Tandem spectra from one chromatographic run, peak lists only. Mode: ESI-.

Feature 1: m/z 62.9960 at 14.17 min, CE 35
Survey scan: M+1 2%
 mass/charge       I(rel)
=========================
     60.9919            7
     62.9961          999

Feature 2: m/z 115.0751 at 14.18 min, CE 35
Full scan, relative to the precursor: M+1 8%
 mass/charge       I(rel)
=========================
     69.0412           53
     71.0126           60
     71.0490          160
     73.0395          168
     74.9926          527
    115.0753          999

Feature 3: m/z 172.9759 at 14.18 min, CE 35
 mass/charge       I(rel)
=========================
     65.0133           26
     74.9926          389
     90.9701          999
     91.0289           26
     94.9794           20
    111.0801           24
    119.0240           21
    132.0557           68
    132.9833          765
    133.9842           28
    146.0350           25
    154.9465          487
    154.9585          187
    172.9761          734

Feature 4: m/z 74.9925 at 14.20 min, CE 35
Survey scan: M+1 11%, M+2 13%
 mass/charge       I(rel)
=========================
     59.9660           13
     74.9925          999

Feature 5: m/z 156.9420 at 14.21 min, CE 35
 mass/charge       I(rel)
=========================
     74.9925           48
     90.9701          999
     93.0526           84
    156.9422           57

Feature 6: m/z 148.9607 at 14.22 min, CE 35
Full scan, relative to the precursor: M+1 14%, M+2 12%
 mass/charge       I(rel)
=========================
     59.0126           12
     72.9918           29
     74.9925          608
     75.9932           14
     87.0074           57
     90.9322           15
    148.9608          999

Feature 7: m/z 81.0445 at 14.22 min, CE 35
 mass/charge       I(rel)
=========================
     53.0449           11
     63.9917           13
     64.0181           45
     65.0133          166
     75.9298           12
     78.9578           43
     81.0446          999

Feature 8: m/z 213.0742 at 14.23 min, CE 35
 mass/charge       I(rel)
=========================
     63.9612           98
     64.9690          204
     65.9684           16
     66.9648            7
     92.0493           31
     93.0527           34
    136.0428           26
    137.0463           17
    141.0005           34
    142.0042           40
    146.0965            9
    147.0999           74
    148.1122           14
    149.1155          116
    156.0115           17
    157.0152           22
    213.0780          999

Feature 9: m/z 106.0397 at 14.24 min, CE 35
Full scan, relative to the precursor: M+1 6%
 mass/charge       I(rel)
=========================
     59.9952            6
     64.0180          125
     65.0133          139
     79.0289            8
    102.9222            9
    103.9191            8
    106.0399          999

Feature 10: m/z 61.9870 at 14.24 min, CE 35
 mass/charge       I(rel)
=========================
     61.9871          999
     61.9952          259

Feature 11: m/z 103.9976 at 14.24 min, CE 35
 mass/charge       I(rel)
=========================
     52.8969           70
     60.0078          999
     76.0417           66

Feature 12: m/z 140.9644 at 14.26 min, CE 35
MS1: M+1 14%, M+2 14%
 mass/charge       I(rel)
=========================
     63.9612           46
     74.9926          999

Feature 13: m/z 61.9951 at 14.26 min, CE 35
 mass/charge       I(rel)
=========================
     61.9871          999
     61.9952          260

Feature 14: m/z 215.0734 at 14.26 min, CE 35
 mass/charge       I(rel)
=========================
     64.9690           13
     65.9570          116
     66.9648          225
     74.9925           51
     90.9701           16
     92.0492           29
     93.0527           43
    132.9832           21
    138.0385           22
    139.0417           22
    142.9964           41
    143.9998           49
    144.0080           45
    147.0999           89
    148.9609          517
    149.1155          141
    149.9616           11
    158.0074           15
    159.0108           18
    174.9403          129
    188.9538           51
    192.9510           84
    215.0736          999

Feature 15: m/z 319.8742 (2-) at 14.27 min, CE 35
 mass/charge       I(rel)
=========================
     59.9676           49
     61.9871          103
     63.9978           57
     79.2941           60
     85.6459           48
     87.0866           53
     93.1959           59
     96.4588           46
     96.4733           46
    100.4789           54
    118.6440           56
    142.7097           46
    191.3083           60
    221.3313          155
    283.9816           55
    293.8948          581
    306.4041           80
    306.8840          999
    307.3852          203
    319.8735          108
    343.5141           56
    379.1815           60
    561.8099           76
    586.5074           66

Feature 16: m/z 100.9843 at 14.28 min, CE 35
 mass/charge       I(rel)
=========================
     56.9946          546
     58.0286          339
     60.9919          178
     63.0188           77
     70.0936           84
     74.9926          999

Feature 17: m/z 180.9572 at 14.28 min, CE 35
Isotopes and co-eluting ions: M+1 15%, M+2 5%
 mass/charge       I(rel)
=========================
     74.9926          999
    140.9645          452
    158.9753          149
    180.9570           40

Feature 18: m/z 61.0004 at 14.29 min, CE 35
 mass/charge       I(rel)
=========================
     60.9919          999

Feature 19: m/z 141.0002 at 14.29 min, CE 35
 mass/charge       I(rel)
=========================
     63.9612           42
     74.9925          999
     75.9932           33
    141.0008           29

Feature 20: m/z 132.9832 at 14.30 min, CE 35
 mass/charge       I(rel)
=========================
     57.8996           17
     65.0133           41
     65.0234           12
     67.0288           17
     71.0126           29
     73.9612           12
     74.9897           30
     74.9925           85
     75.9709           13
     75.9742           14
     82.0399           15
     83.0669           12
     91.0290           43
     92.0240           19
     92.0322           22
     93.0001          200
    106.0398           44
    115.0026           54
    115.0208           16
    132.9833          999

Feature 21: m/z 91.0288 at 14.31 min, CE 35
 mass/charge       I(rel)
=========================
     50.0024          222
     59.9660           91
     64.0180           67
     72.9455           75
     74.9895          743
     75.9609           61
     91.0289          999

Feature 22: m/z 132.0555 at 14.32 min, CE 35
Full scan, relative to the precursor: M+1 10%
 mass/charge       I(rel)
=========================
     61.9242           66
     65.0133          126
     67.0289          580
     74.9927           73
     79.8868           65
     81.0446          182
     91.0289          999
     93.0002          151
    105.0446          375
    115.0027           70
    132.0557          974

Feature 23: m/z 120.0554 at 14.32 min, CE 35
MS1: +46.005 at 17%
 mass/charge       I(rel)
=========================
     61.9871          274
     65.0133           51
     69.0030           33
     94.9917           77
    120.0556          999

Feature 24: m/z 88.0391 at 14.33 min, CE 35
 mass/charge       I(rel)
=========================
     58.4016          134
     59.5696          147
     63.8957          145
     66.5009          127
     66.8720          211
     69.3776          150
     69.4272          132
     70.3389          138
     72.3763          141
     72.4073          145
     72.4775          164
     72.5200          147
     74.3849          151
     79.1705          174
     79.2340          160
     88.0391          999

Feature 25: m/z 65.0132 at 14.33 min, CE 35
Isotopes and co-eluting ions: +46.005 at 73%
 mass/charge       I(rel)
=========================
     64.0054           26
     64.9691           23
     65.0133          999

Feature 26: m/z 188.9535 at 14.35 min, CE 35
 mass/charge       I(rel)
=========================
     56.9946          102
     59.9840           21
     74.9925          174
     90.9701           55
    132.9833           29
    148.9608          999
    149.9617           25
    174.9404           86
    188.9535          115

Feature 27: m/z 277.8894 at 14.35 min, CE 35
 mass/charge       I(rel)
=========================
     63.8974          201
     74.9926          583
     86.9508          167
    101.0953          146
    101.1200          184
    101.1395          172
    118.8552          162
    140.9651          205
    164.0971          181
    165.8322          176
    180.0155          204
    214.8732          180
    224.1211          175
    264.8994          999
    277.8904          861

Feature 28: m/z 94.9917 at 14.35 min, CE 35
 mass/charge       I(rel)
=========================
     76.9688          999

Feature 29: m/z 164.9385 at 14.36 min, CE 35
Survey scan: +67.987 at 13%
 mass/charge       I(rel)
=========================
     82.0398           74
     90.9322           35
     90.9701          999
     98.9601           27
    121.0284          162
    149.0086          126
    164.9386          677

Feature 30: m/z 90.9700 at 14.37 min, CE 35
 mass/charge       I(rel)
=========================
     50.0024           37
     59.9662           10
     66.8953            7
     74.9895           96
     78.1063            7
     88.0222            6
     90.9701          999

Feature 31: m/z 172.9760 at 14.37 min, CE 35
 mass/charge       I(rel)
=========================
     65.0133           28
     74.9925          401
     90.9701          999
    132.0558           51
    132.9832          843
    133.9839           38
    146.0349           31
    146.0713           24
    154.9465          490
    154.9585          214
    172.9760          683

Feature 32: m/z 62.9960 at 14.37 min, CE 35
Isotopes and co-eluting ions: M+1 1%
 mass/charge       I(rel)
=========================
     60.9919            6
     62.9961          999

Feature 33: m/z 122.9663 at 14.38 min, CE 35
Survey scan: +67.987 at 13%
 mass/charge       I(rel)
=========================
     51.0255           85
     56.9946          561
     57.0210           93
     58.0285          193
     59.9840          153
     64.0180          167
     65.0132          105
     81.0446          999
     82.0285          358
     95.0121          123
     95.0603          139
    103.9911           98
    106.0281          106

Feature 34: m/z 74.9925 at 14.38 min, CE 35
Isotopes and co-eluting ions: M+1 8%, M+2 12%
 mass/charge       I(rel)
=========================
     59.9661           16
     74.9926          999

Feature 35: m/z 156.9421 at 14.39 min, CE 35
 mass/charge       I(rel)
=========================
     74.9926           47
     90.9701          999
     93.0527           87
    156.9423           56

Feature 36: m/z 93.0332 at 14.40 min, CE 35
 mass/charge       I(rel)
=========================
     64.0053            7
     65.0133           23
     65.0385           16
     65.9974           10
     73.0102           61
     74.9895           18
     76.0645            8
     76.9864            9
     90.9701           28
     93.0334          999

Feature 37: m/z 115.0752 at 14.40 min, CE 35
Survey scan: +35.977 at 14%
 mass/charge       I(rel)
=========================
     59.0127           55
     64.0547           49
     71.0127          117
     71.0491          182
     73.0395          156
     74.9925          477
    115.0753          999

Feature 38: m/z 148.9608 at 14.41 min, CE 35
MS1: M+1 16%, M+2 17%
 mass/charge       I(rel)
=========================
     72.9919           29
     74.9926          561
     75.9933           19
     87.0076           46
     90.9324           15
     90.9702           11
    106.0400           12
    148.9610          999

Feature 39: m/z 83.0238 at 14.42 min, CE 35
 mass/charge       I(rel)
=========================
     56.0003           11
     58.0459            7
     83.0238          999

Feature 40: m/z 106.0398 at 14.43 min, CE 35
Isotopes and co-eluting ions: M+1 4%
 mass/charge       I(rel)
=========================
     59.9952           11
     64.0180          104
     65.0133          164
     79.0289           11
    102.9220            6
    103.9193            6
    106.0399          999

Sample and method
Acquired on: Q Exactive
Study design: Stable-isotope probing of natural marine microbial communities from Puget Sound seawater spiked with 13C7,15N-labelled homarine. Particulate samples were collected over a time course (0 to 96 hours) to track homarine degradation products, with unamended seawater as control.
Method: HILIC negative mode DDA
Run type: blank
Study: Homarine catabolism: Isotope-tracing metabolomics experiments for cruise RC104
